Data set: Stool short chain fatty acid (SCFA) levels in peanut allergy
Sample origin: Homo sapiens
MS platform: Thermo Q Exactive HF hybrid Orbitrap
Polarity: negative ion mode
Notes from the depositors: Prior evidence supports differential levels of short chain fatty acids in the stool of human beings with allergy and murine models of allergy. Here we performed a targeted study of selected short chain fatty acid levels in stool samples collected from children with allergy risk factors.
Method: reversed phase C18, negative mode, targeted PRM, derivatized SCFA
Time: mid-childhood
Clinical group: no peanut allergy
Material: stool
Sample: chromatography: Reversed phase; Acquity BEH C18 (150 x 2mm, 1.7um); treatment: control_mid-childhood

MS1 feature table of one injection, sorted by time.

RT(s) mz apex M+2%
490 307.0314 1.0e4 -
490 156.0557 6.2e4 -
490 212.0939 6.1e4 -
490 231.0997 6.1e4 -
490 169.0610 6.0e4 -
490 199.0732 5.9e4 -
490 282.1108 5.6e4 -
490 188.0934 5.5e4 -
490 189.0411 5.4e4 -
490 215.0936 5.3e4 -
490 192.0884 5.1e4 -
490 157.0606 5.0e4 -
490 182.0465 4.8e4 -
490 164.0821 4.8e4 -
490 260.1153 4.7e4 -
490 270.1110 4.1e4 -
490 180.0407 4.0e4 -
490 189.0887 4.0e4 -
490 214.8325 3.7e4 -
490 338.1373 3.0e4 -
490 156.0405 2.5e4 -
490 185.0566 2.4e4 -
490 176.0933 2.4e4 -
490 229.1320 1.7e4 -
490 294.0982 4.1e4 -
490 264.0781 2.1e4 -
490 319.0002 2.0e4 -
491 317.0034 5.9e4 -
491 228.1253 5.8e4 -
491 276.9916 3.5e4 -
491 154.8975 2.7e4 -
491 240.9285 2.7e4 -
491 323.0136 2.4e4 -
491 485.1830 1.8e4 -
491 263.1564 1.5e4 -
491 267.0999 6.1e4 -
491 195.0882 5.9e4 -
491 256.0841 5.7e4 -
491 253.0841 5.7e4 -
491 239.1047 5.4e4 -
491 161.0114 5.3e4 -
491 201.0889 5.3e4 -
491 269.1157 5.2e4 -
491 268.0952 5.1e4 -
491 242.1046 5.0e4 -
491 162.0300 5.0e4 -
491 218.1043 5.0e4 -
491 214.0829 4.8e4 -
491 170.0464 4.8e4 -
491 176.0821 4.7e4 -
491 231.0885 4.7e4 -
491 215.0684 4.7e4 -
491 208.0834 4.6e4 -
491 190.0382 4.4e4 -
491 237.0988 4.4e4 -
491 312.1216 4.4e4 -
491 198.0879 4.4e4 -
491 224.2131 4.4e4 -
491 286.1059 4.3e4 -
491 211.0833 4.3e4 -
491 202.0384 4.3e4 -
491 272.1158 4.3e4 -
491 174.0415 4.2e4 -
491 298.1058 4.1e4 -
491 153.0295 4.1e4 -
491 184.0276 4.0e4 -
491 206.0566 4.0e4 -
491 277.1054 3.9e4 -
491 260.0780 3.9e4 -
491 287.0898 3.6e4 -
491 264.1103 3.6e4 -
491 294.1110 3.6e4 -
491 281.1156 3.6e4 -
491 328.1164 3.5e4 -
491 211.0388 3.5e4 -
491 188.0225 3.4e4 -
491 176.0224 3.3e4 -
491 204.0522 3.2e4 -
491 161.0347 3.2e4 -
491 283.0949 3.1e4 -
491 287.1261 3.0e4 -
491 199.0387 2.9e4 -
491 221.1042 2.9e4 -
491 192.0408 2.8e4 -
491 173.0559 2.7e4 -
491 280.0947 2.6e4 -
491 153.0408 2.2e4 -
491 278.0893 2.1e4 -
491 151.0696 2.0e4 -
491 206.0930 1.8e4 -
491 222.0631 1.7e4 -
492 351.9691 6.2e4 -
492 366.0351 3.6e4 -
492 325.9931 3.3e4 -
492 305.0229 2.3e4 -
492 172.9405 2.2e4 -
492 340.1034 1.9e4 -
492 375.9860 1.3e4 -
492 202.9282 1.2e4 -
492 360.0010 5.4e4 -
492 257.1333 4.8e4 -
492 294.1026 4.5e4 -
492 371.0376 4.0e4 -
492 291.0073 3.2e4 -
492 234.9115 2.6e4 -
492 310.1241 2.3e4 -
492 232.9441 2.0e4 -
492 174.9964 1.6e4 -
492 324.0875 1.3e4 -
493 202.0617 4.0e4 -
493 223.0737 3.8e4 -
493 247.0948 3.0e4 -
493 153.0659 2.8e4 -
493 187.0729 2.8e4 -
493 192.0520 2.7e4 -
493 334.0249 2.1e4 -
493 324.1215 1.9e4 -
493 191.9310 1.8e4 -
493 225.1461 5.6e4 -
493 225.0340 4.9e4 -
493 272.1204 4.0e4 -
493 304.9138 3.6e4 -
493 296.1443 2.4e4 -
493 229.0490 1.6e4 -
493 176.9513 1.5e4 -
493 170.0562 4.0e4 -
493 252.1002 1.7e4 -
493 264.9345 1.5e4 -
494 182.9209 3.0e4 -
494 229.9369 1.6e4 -
494 222.8860 1.2e4 -
494 259.0012 2.4e4 -
494 444.1277 2.2e4 -
494 197.9626 1.0e4 -
494 275.9060 1.9e4 -
494 267.8480 1.5e4 -
495 257.8192 3.2e4 -
495 240.9285 2.0e4 -
495 352.8537 1.6e4 -
495 209.9352 1.6e4 -
495 181.9757 1.4e4 -
495 265.8897 1.3e4 -
495 178.8146 1.0e4 -
495 265.8510 2.5e4 -
495 232.7630 1.2e4 -
495 192.0885 3.6e4 -
495 208.0834 2.2e4 -
495 194.9880 1.8e4 -
495 202.0617 1.8e4 -
495 168.0293 1.3e4 -
495 341.0040 1.0e4 -
496 261.8510 1.6e4 -
496 209.0677 5.2e4 -
496 155.0354 3.5e4 -
496 237.0988 2.5e4 -
496 246.8864 2.0e4 -
496 179.0931 1.8e4 -
496 201.8015 1.8e4 -
496 190.0809 1.5e4 -
496 182.9209 3.0e4 -
496 236.0787 2.8e4 -
496 273.0167 2.3e4 -
496 255.0639 1.9e4 -
496 248.9000 1.7e4 -
496 265.1090 1.4e4 -
497 156.9148 1.7e4 -
497 245.0891 1.5e4 -
497 199.0066 1.1e4 -
497 332.0268 5.1e4 -
497 261.1588 4.8e4 -
497 343.0431 3.7e4 -
497 264.0781 2.3e4 -
497 334.0251 1.9e4 -
497 159.8929 1.7e4 -
497 164.8352 1.7e4 -
497 263.1565 1.6e4 -
497 191.9457 3.3e4 -
497 288.9366 3.0e4 -
497 168.9885 2.0e4 -
497 189.9214 1.7e4 -
497 309.0687 1.5e4 -
497 187.8730 1.0e4 -
498 223.0848 4.1e4 -
498 325.0036 3.2e4 -
498 325.9932 2.7e4 -
498 446.9060 2.6e4 -
498 485.1831 2.5e4 -
498 340.1034 2.4e4 -
498 341.0853 1.6e4 -
498 439.0208 1.5e4 -
498 159.9800 5.4e4 -
498 182.9210 3.7e4 -
498 167.0202 3.2e4 -
498 210.9995 2.7e4 -
498 318.9999 2.5e4 -
498 227.9659 2.2e4 -
498 361.9981 1.9e4 -
498 207.0962 1.0e4 -
498 155.0354 5.9e4 -
498 178.0726 5.6e4 -
